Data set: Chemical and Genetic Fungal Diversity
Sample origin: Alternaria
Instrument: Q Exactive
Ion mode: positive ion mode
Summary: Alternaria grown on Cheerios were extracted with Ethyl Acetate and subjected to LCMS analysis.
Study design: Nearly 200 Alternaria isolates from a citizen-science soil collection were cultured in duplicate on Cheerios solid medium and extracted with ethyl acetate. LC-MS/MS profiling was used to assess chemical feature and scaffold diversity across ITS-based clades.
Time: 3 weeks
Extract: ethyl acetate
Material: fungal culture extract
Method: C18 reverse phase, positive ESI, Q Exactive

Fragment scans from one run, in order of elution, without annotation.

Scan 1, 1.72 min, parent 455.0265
<peaks>
67.0264 [2]
70.0649 [3]
85.1085 [3]
203.0012 [29]
221.0116 [100]
239.0219 [69]
247.0922 [3]
257.0322 [5]
265.0014 [16]
280.9732 [4]
283.0120 [52]
284.0141 [4]
288.0528 [6]
301.0229 [11]
341.1738 [3]
413.2673 [5]
</peaks>

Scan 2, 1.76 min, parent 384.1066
<peaks>
57.0701 [5]
71.0555 [4]
81.0700 [4]
95.0859 [5]
118.0651 [4]
130.0650 [9]
134.9896 [5]
147.1179 [5]
148.0755 [8]
151.0738 [4]
172.0751 [5]
176.0461 [5]
190.0856 [8]
220.0943 [4]
221.0123 [16]
224.1642 [7]
229.1572 [4]
230.2458 [4]
247.0199 [6]
249.0198 [4]
259.0212 [8]
260.0253 [5]
261.0186 [18]
272.0229 [5]
289.0330 [6]
290.0342 [39]
291.0289 [100]
301.0320 [16]
302.0334 [59]
303.0281 [98]
304.0327 [8]
320.0460 [6]
321.0390 [20]
331.0414 [5]
338.0551 [5]
339.0521 [10]
</peaks>

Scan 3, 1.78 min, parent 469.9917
<peaks>
72.0807 [3]
218.9732 [7]
235.9759 [2]
236.9840 [3]
345.9913 [100]
346.9941 [14]
364.0017 [25]
365.0060 [2]
407.9912 [33]
408.9967 [2]
426.0014 [2]
428.0724 [2]
429.0688 [14]
469.9917 [44]
</peaks>

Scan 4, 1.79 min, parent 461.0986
<peaks>
140.1066 [5]
209.0177 [7]
218.9721 [10]
236.9837 [13]
238.9631 [6]
253.0091 [12]
256.9732 [7]
272.0802 [2]
280.9724 [2]
290.0836 [7]
298.9849 [8]
316.0622 [8]
332.0934 [9]
340.0620 [12]
358.0725 [35]
359.0759 [2]
376.0839 [17]
378.0618 [7]
402.0623 [3]
420.0729 [100]
421.0764 [12]
438.0838 [28]
439.0862 [2]
</peaks>

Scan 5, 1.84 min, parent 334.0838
<peaks>
118.0646 [2]
130.0647 [4]
158.1172 [11]
158.9735 [13]
176.0468 [5]
176.9842 [7]
178.0417 [3]
221.0115 [7]
224.0366 [2]
239.0222 [6]
245.0234 [2]
245.0914 [2]
250.9269 [3]
252.0306 [9]
256.0151 [2]
257.0241 [6]
265.0012 [3]
270.0416 [82]
271.0451 [6]
283.0119 [9]
287.0343 [12]
288.0521 [100]
289.0557 [7]
293.0575 [83]
294.0618 [7]
299.0342 [12]
301.0209 [2]
311.0677 [21]
334.0842 [5]
</peaks>

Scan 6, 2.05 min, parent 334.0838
<peaks>
158.9735 [17]
167.9733 [2]
176.9841 [8]
224.0360 [2]
252.0303 [9]
269.0094 [2]
270.0415 [77]
271.0438 [5]
283.0115 [3]
288.0521 [89]
289.0563 [7]
293.0575 [100]
294.0611 [9]
299.0340 [2]
311.0682 [26]
334.0837 [8]
</peaks>

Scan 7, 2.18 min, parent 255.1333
<peaks>
57.0700 [12]
69.0698 [14]
70.0652 [12]
81.0697 [12]
83.0852 [11]
90.0547 [28]
93.0696 [10]
95.0853 [11]
122.0598 [90]
124.0390 [12]
125.0594 [11]
135.0909 [17]
135.1167 [9]
140.0704 [33]
149.1069 [15]
151.0388 [14]
151.0750 [21]
153.0649 [10]
159.0914 [13]
166.0494 [30]
168.1012 [15]
177.1019 [100]
191.0700 [20]
191.1062 [9]
195.1130 [53]
208.0947 [17]
210.1120 [20]
213.1230 [11]
218.0807 [12]
219.0639 [30]
223.1072 [9]
227.1385 [12]
231.0600 [12]
237.0737 [41]
237.1235 [79]
255.1355 [66]
</peaks>

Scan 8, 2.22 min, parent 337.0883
<peaks>
84.0442 [2]
90.9474 [2]
102.0911 [3]
121.0645 [3]
133.0645 [3]
155.0308 [2]
194.9738 [2]
207.0102 [7]
208.9887 [3]
223.0046 [55]
226.9507 [2]
240.9659 [5]
250.9993 [12]
269.0099 [11]
272.0491 [1]
272.0796 [3]
295.0593 [2]
297.0049 [16]
315.0734 [2]
337.0886 [100]
</peaks>

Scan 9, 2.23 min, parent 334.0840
<peaks>
113.9635 [3]
158.9736 [14]
176.9843 [8]
194.9733 [3]
223.0047 [91]
224.0076 [23]
224.0360 [2]
250.9993 [2]
252.0306 [8]
269.0096 [3]
270.0416 [89]
271.0449 [7]
288.0521 [100]
289.0558 [8]
292.0240 [3]
293.0576 [82]
294.0631 [6]
311.0681 [20]
334.0851 [7]
</peaks>

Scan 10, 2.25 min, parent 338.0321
<peaks>
90.9474 [2]
102.0909 [3]
121.0642 [3]
128.1068 [2]
133.0644 [4]
155.0309 [3]
194.9732 [2]
206.1511 [2]
207.0098 [13]
208.9888 [2]
219.0282 [4]
223.0047 [100]
224.0073 [6]
226.9505 [4]
235.0044 [3]
240.9659 [7]
250.9994 [20]
264.0310 [2]
265.0341 [2]
269.0099 [16]
292.0260 [2]
297.0048 [30]
</peaks>

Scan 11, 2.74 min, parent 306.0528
<peaks>
86.0963 [3]
113.0594 [12]
114.0628 [9]
116.0705 [3]
150.0539 [3]
156.0332 [3]
158.9737 [10]
163.0724 [5]
176.9843 [6]
181.0833 [2]
205.0852 [2]
217.0490 [3]
223.0637 [6]
223.0961 [2]
223.9994 [9]
236.0586 [7]
238.0745 [6]
242.0103 [94]
243.0132 [5]
251.0914 [4]
254.0693 [25]
255.0719 [4]
260.0209 [89]
261.0222 [5]
264.0551 [3]
265.0263 [100]
265.0733 [4]
266.0294 [6]
277.0859 [2]
282.0651 [14]
283.0372 [24]
283.0879 [8]
288.0874 [3]
289.0329 [2]
300.0751 [5]
306.0533 [11]
</peaks>

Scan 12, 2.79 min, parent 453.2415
<peaks>
100.0756 [3]
151.0723 [56]
163.0722 [12]
165.0879 [60]
195.0985 [100]
196.1013 [4]
197.1143 [5]
227.1246 [19]
271.1512 [4]
289.1595 [2]
435.2023 [3]
</peaks>

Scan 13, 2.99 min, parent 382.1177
<peaks>
98.0234 [3]
134.0000 [5]
135.9971 [6]
190.0625 [79]
191.0659 [13]
192.0594 [100]
193.0629 [11]
</peaks>

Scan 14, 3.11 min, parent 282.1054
<peaks>
69.0335 [4]
69.0698 [3]
81.0696 [3]
83.0853 [3]
95.0853 [3]
150.0909 [31]
168.1011 [4]
175.0750 [4]
177.0902 [5]
189.0906 [8]
191.0699 [6]
194.0806 [3]
199.0752 [5]
201.0908 [3]
203.0698 [19]
204.0733 [5]
211.0863 [3]
217.0855 [19]
218.0887 [5]
219.1011 [10]
220.1043 [3]
227.0697 [13]
228.0727 [3]
239.0809 [3]
245.0803 [100]
246.0837 [29]
247.0867 [3]
258.0908 [5]
260.0864 [3]
263.0909 [14]
264.0930 [4]
264.1230 [3]
282.1028 [5]
</peaks>

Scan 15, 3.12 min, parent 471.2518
<peaks>
139.0723 [6]
151.0722 [50]
153.0879 [34]
163.0722 [28]
165.0879 [76]
166.0906 [2]
177.0879 [10]
179.1035 [3]
181.0827 [13]
183.0985 [25]
193.0826 [3]
195.0984 [100]
196.1016 [4]
197.1138 [4]
207.0984 [9]
209.1138 [5]
213.1087 [14]
215.1245 [3]
225.1087 [17]
227.1245 [18]
235.0596 [12]
236.0630 [9]
237.0648 [9]
239.1244 [12]
253.1403 [5]
257.1351 [3]
270.0642 [5]
345.1633 [19]
357.1631 [8]
377.1891 [4]
389.1920 [5]
390.1770 [2]
407.1667 [19]
408.1703 [3]
421.2160 [4]
453.2087 [2]
</peaks>

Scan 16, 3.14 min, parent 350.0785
<peaks>
158.9735 [3]
211.9635 [17]
225.0205 [3]
225.9793 [9]
226.0135 [2]
229.9740 [5]
240.0309 [4]
243.9896 [7]
247.9844 [3]
250.0152 [9]
268.0260 [100]
269.0298 [7]
286.0364 [54]
287.0402 [4]
291.0417 [5]
304.0468 [9]
307.1646 [5]
309.0522 [61]
310.0563 [5]
327.0627 [16]
350.0786 [8]
</peaks>

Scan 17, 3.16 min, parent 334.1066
<peaks>
115.0385 [3]
120.0571 [12]
121.0631 [3]
123.1165 [2]
139.0748 [2]
142.0294 [3]
158.9961 [8]
175.0742 [3]
177.0065 [11]
177.0898 [2]
180.1013 [3]
183.9925 [3]
203.0694 [5]
215.0692 [3]
221.0115 [4]
221.0795 [4]
234.0420 [6]
249.0746 [3]
252.0532 [13]
265.0007 [2]
270.0642 [100]
271.0674 [7]
273.0747 [3]
274.0700 [3]
275.0688 [3]
284.0551 [3]
288.0751 [47]
289.0788 [3]
293.0814 [17]
299.0546 [2]
299.1302 [3]
306.0851 [2]
311.0924 [6]
316.0786 [4]
317.1376 [4]
</peaks>

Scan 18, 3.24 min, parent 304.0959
<peaks>
113.0594 [4]
197.0479 [3]
222.0420 [3]
240.0534 [14]
258.0642 [100]
259.0677 [5]
276.0747 [27]
281.0800 [8]
</peaks>

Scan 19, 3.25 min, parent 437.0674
<peaks>
271.0747 [16]
289.0848 [2]
299.0693 [100]
300.0728 [14]
310.0614 [30]
311.0680 [13]
315.0644 [3]
317.0798 [16]
318.0828 [2]
323.0692 [4]
326.0385 [8]
327.0449 [3]
339.0672 [3]
355.0412 [4]
367.0587 [7]
373.0515 [4]
385.0692 [8]
401.0467 [5]
419.2032 [5]
437.0677 [17]
</peaks>

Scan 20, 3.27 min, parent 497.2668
<peaks>
151.0722 [12]
163.0722 [6]
165.0879 [90]
166.0923 [2]
177.0878 [3]
195.0984 [100]
196.1020 [4]
207.0983 [4]
227.1245 [3]
239.1244 [5]
241.1400 [4]
271.1508 [6]
289.1610 [5]
</peaks>

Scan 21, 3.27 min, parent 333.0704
<peaks>
79.0541 [2]
93.0698 [2]
95.0489 [5]
105.0697 [3]
120.0573 [2]
121.0645 [26]
133.0645 [4]
161.0593 [4]
163.0722 [100]
164.0694 [4]
165.0880 [3]
177.0879 [9]
178.0832 [2]
186.0545 [12]
195.0986 [17]
207.0984 [6]
209.1139 [5]
225.1089 [20]
235.0935 [7]
239.1245 [25]
270.0651 [2]
279.0832 [21]
285.0753 [3]
297.0929 [4]
303.0857 [3]
315.0597 [3]
316.1532 [2]
333.0704 [20]
</peaks>

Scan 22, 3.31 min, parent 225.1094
<peaks>
55.0291 [2]
125.0593 [9]
139.0749 [13]
157.0855 [2]
163.0721 [71]
164.0765 [2]
165.0878 [7]
166.0855 [4]
167.0697 [9]
179.1060 [3]
184.0962 [100]
185.0996 [5]
195.0988 [3]
</peaks>

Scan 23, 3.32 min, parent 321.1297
<peaks>
120.0571 [2]
151.0387 [1]
152.0422 [1]
158.9734 [3]
161.0958 [1]
163.0722 [5]
164.0742 [4]
176.9839 [1]
179.1060 [1]
181.0829 [1]
182.0867 [1]
187.0574 [1]
196.0998 [1]
225.1084 [1]
226.1119 [3]
229.9588 [3]
238.0141 [2]
256.0259 [23]
257.0286 [5]
258.0283 [1]
258.0637 [2]
260.0629 [3]
261.0648 [1]
274.0365 [25]
275.0392 [5]
276.0374 [2]
279.0417 [27]
280.0446 [8]
281.0432 [2]
285.1478 [1]
297.0521 [5]
298.0553 [2]
299.0534 [2]
302.0721 [1]
303.1606 [1]
321.1304 [100]
</peaks>

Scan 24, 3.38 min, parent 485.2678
<peaks>
84.0805 [6]
86.0962 [4]
151.0722 [83]
153.0878 [40]
163.0722 [89]
165.0878 [100]
167.1038 [9]
177.0878 [26]
179.1033 [14]
181.0829 [16]
183.0984 [46]
184.0972 [3]
193.0833 [5]
193.1190 [4]
195.0984 [99]
196.0602 [9]
196.1013 [4]
197.1136 [14]
198.0868 [4]
207.0983 [33]
209.1139 [30]
215.1244 [6]
225.1088 [21]
227.1244 [39]
237.1081 [10]
239.1244 [73]
240.1271 [4]
241.1404 [8]
253.1398 [22]
255.1193 [4]
271.1517 [7]
357.1629 [43]
358.1653 [4]
389.1894 [30]
421.2162 [20]
442.1052 [4]
</peaks>

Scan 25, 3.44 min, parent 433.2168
<peaks>
58.0653 [3]
96.0805 [4]
98.0962 [4]
167.1539 [12]
195.1488 [92]
196.1521 [7]
216.1227 [2]
217.1260 [2]
218.1279 [2]
223.1436 [100]
224.1469 [8]
241.1540 [3]
251.1384 [19]
263.1613 [3]
433.2225 [4]
</peaks>

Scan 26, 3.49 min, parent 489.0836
<peaks>
299.0693 [7]
311.0692 [32]
312.0762 [19]
313.0836 [13]
315.0653 [11]
316.0717 [15]
317.0798 [10]
323.0689 [9]
325.0848 [18]
327.0650 [7]
329.0786 [9]
333.0753 [19]
335.0911 [7]
339.0638 [22]
340.0714 [34]
341.0786 [15]
343.0952 [11]
351.0865 [7]
353.0798 [14]
357.0749 [18]
361.0509 [9]
368.0664 [24]
369.0721 [9]
371.0363 [7]
371.0900 [14]
373.0533 [8]
383.0539 [8]
385.0691 [21]
386.0771 [100]
387.0819 [24]
389.0461 [8]
403.0799 [13]
404.0869 [9]
417.0411 [22]
435.0518 [24]
489.0813 [8]
</peaks>

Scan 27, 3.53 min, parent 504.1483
<peaks>
125.0593 [4]
139.0750 [7]
167.0698 [6]
184.0963 [100]
185.0998 [5]
231.0645 [13]
243.0644 [6]
257.0436 [5]
259.0591 [3]
267.1696 [6]
277.0696 [3]
295.1642 [7]
303.0488 [36]
304.0518 [3]
</peaks>

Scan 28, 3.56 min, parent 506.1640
<peaks>
84.0806 [2]
125.0594 [4]
139.0750 [7]
167.0698 [6]
168.1014 [6]
184.0963 [100]
185.0997 [8]
219.0644 [2]
261.0750 [5]
267.1695 [17]
268.1727 [4]
295.1642 [15]
296.1676 [3]
305.0643 [3]
323.1591 [2]
</peaks>

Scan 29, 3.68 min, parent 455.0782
<peaks>
257.0889 [9]
259.0746 [4]
287.0695 [100]
288.0741 [18]
307.0593 [3]
315.0642 [74]
316.0709 [42]
317.0761 [5]
324.1310 [3]
333.0745 [10]
342.1411 [5]
437.0672 [3]
</peaks>

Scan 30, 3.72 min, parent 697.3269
<peaks>
167.0925 [4]
195.0988 [4]
341.1349 [6]
342.1391 [2]
343.1619 [38]
344.1649 [4]
359.1455 [73]
360.1491 [9]
375.1388 [3]
376.1436 [2]
377.1559 [100]
378.1596 [12]
419.1747 [3]
420.0952 [2]
</peaks>

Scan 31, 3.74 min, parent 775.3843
<peaks>
261.1817 [2]
359.1456 [28]
360.1496 [3]
377.1560 [21]
378.1585 [3]
403.2086 [14]
419.1684 [3]
420.0971 [2]
421.1033 [2]
421.2186 [100]
422.2218 [15]
455.2258 [5]
</peaks>

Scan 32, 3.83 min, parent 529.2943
<peaks>
151.0722 [15]
153.0878 [16]
163.0722 [25]
165.0878 [87]
177.0878 [94]
178.0918 [6]
179.1037 [7]
181.0827 [5]
183.0985 [18]
193.0826 [3]
195.0984 [97]
196.1020 [4]
197.1143 [4]
207.0983 [100]
208.1017 [8]
209.1142 [12]
211.1297 [5]
213.1086 [4]
223.1294 [31]
225.1088 [18]
227.1241 [5]
237.1085 [13]
239.1243 [26]
241.1401 [9]
253.1399 [22]
269.1348 [8]
271.1505 [8]
283.1504 [44]
284.1539 [5]
301.1608 [7]
315.1769 [4]
357.1634 [8]
389.1887 [4]
401.1896 [4]
433.2152 [14]
497.2682 [5]
</peaks>

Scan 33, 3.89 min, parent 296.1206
<peaks>
55.0180 [4]
69.0334 [14]
175.0749 [3]
189.0907 [7]
193.0491 [14]
194.0527 [3]
201.0905 [6]
202.0938 [2]
203.0708 [4]
203.1065 [34]
204.0787 [2]
204.1097 [8]
205.0855 [18]
206.0889 [4]
213.0911 [14]
214.0943 [4]
215.1076 [7]
217.0854 [55]
218.0889 [13]
219.1016 [7]
229.0854 [11]
230.0887 [4]
231.1023 [25]
232.1056 [7]
241.0855 [62]
242.0888 [19]
249.1117 [2]
257.0802 [10]
258.0836 [4]
259.0948 [100]
260.0998 [28]
261.1018 [2]
275.0905 [2]
277.1060 [56]
278.1088 [18]
296.1198 [13]
</peaks>

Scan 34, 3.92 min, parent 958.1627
<peaks>
101.0053 [5]
279.0647 [2]
286.0613 [3]
287.0373 [3]
287.0695 [83]
288.0751 [10]
289.0489 [34]
305.0804 [8]
307.0589 [34]
308.0620 [2]
315.0642 [100]
316.0699 [26]
325.0698 [34]
333.0750 [51]
334.0775 [7]
343.0412 [9]
347.0377 [3]
361.0526 [3]
371.0359 [42]
372.0410 [3]
373.0533 [3]
389.0460 [17]
399.0308 [41]
400.0320 [3]
407.0548 [3]
417.0417 [25]
418.0456 [3]
419.1741 [7]
425.0677 [25]
426.0679 [2]
435.0516 [77]
436.0547 [9]
453.0638 [15]
457.1967 [2]
471.0725 [22]
</peaks>

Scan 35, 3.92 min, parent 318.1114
<peaks>
148.0752 [2]
211.0635 [3]
229.0737 [3]
236.0575 [4]
254.0689 [14]
272.0797 [100]
273.0832 [6]
277.0847 [2]
290.0901 [26]
295.0955 [10]
</peaks>

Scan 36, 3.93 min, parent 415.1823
<peaks>
162.0158 [3]
163.0235 [100]
164.0270 [3]
174.0520 [4]
203.0910 [5]
218.0781 [11]
220.0938 [7]
234.1090 [3]
330.1537 [6]
331.1616 [30]
332.1652 [3]
355.1614 [2]
373.1721 [31]
374.1751 [3]
415.1811 [24]
</peaks>

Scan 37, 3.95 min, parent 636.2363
<peaks>
124.0390 [4]
138.0909 [2]
180.1014 [5]
278.0494 [14]
362.0700 [2]
383.0704 [1]
400.0728 [1]
401.0804 [2]
410.0925 [1]
415.1336 [1]
439.1330 [15]
440.1360 [3]
442.0835 [6]
456.1491 [6]
457.1435 [65]
458.1459 [9]
472.1307 [2]
579.1673 [1]
636.2372 [100]
</peaks>

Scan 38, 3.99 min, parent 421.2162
<peaks>
86.0961 [1]
125.0208 [1]
196.1327 [4]
198.1120 [3]
206.1171 [5]
224.1275 [11]
225.1306 [1]
289.1769 [1]
290.1379 [2]
319.1868 [6]
320.1898 [1]
363.1087 [1]
364.1145 [2]
385.2021 [1]
402.1949 [1]
403.2108 [13]
404.2133 [2]
421.2195 [100]
</peaks>

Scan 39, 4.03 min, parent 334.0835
<peaks>
86.0961 [3]
158.9734 [9]
161.0956 [3]
176.9839 [4]
252.0302 [7]
270.0415 [65]
271.0443 [5]
288.0519 [65]
289.0549 [5]
293.0572 [100]
294.0601 [10]
311.0677 [19]
334.0839 [14]
</peaks>

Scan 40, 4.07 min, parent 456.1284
<peaks>
124.0391 [2]
138.0909 [3]
180.1014 [6]
202.9631 [7]
220.9738 [36]
230.9693 [2]
234.0544 [3]
243.9897 [5]
260.0336 [25]
261.0391 [3]
276.0541 [4]
277.0548 [5]
278.0453 [100]
279.0474 [5]
288.0392 [5]
301.0599 [15]
306.1414 [3]
313.1626 [8]
331.1728 [4]
349.1833 [4]
362.0703 [3]
382.0575 [2]
400.0684 [10]
401.0779 [2]
415.1325 [2]
419.2064 [2]
439.1335 [8]
442.0833 [3]
456.1343 [31]
</peaks>
